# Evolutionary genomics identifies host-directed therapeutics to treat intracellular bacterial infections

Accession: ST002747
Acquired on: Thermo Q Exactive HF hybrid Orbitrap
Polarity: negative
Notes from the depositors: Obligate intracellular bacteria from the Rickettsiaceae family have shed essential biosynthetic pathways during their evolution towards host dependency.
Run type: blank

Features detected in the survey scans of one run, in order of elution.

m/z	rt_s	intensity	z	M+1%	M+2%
747.4310	719	1.0e5	-	-	-
329.2488	719	8.8e4	-	-	-
611.4889	719	8.2e4	-	-	-
379.2800	719	2.1e5	-	-	-
989.7948	719	1.6e5	-	-	-
662.5377	719	1.1e5	-	-	-
509.1550	719	1.1e5	-	-	-
624.5778	719	1.1e5	-	-	-
225.1855	719	8.3e4	-	-	-
266.2126	719	8.2e4	-	-	-
374.8798	720	2.2e5	-	-	-
1094.8368	720	2.2e5	-	-	-
980.7645	720	1.5e5	-	-	-
413.2911	720	1.3e5	-	-	-
347.1508	720	1.0e5	-	-	-
285.2706	720	9.4e4	-	-	-
311.1586	720	8.4e4	-	-	-
393.3739	720	8.3e4	-	-	-
396.3924	720	7.0e4	-	-	-
978.7666	720	2.5e5	-	-	-
1110.8625	720	1.2e5	-	-	-
293.1951	720	9.6e4	-	-	-
461.1594	720	9.0e4	-	-	-
441.3225	720	7.5e4	-	-	-
701.4139	720	6.9e4	-	-	-
941.7842	721	2.1e5	1	79	-
795.5959	721	1.6e5	-	-	-
797.5952	721	1.1e5	-	-	-
432.8386	721	9.8e4	-	-	-
1181.8738	721	8.3e4	-	-	-
391.4300	721	7.6e4	-	-	-
301.7873	721	1.8e5	-	-	-
850.6379	721	1.7e5	-	-	-
873.7053	721	1.6e5	-	-	-
311.1791	721	1.2e5	-	-	-
1244.8629	721	1.2e5	-	-	-
459.8575	721	1.2e5	-	-	-
325.1671	721	1.1e5	-	-	-
310.2834	721	8.1e4	-	-	-
467.1081	721	7.8e4	-	-	-
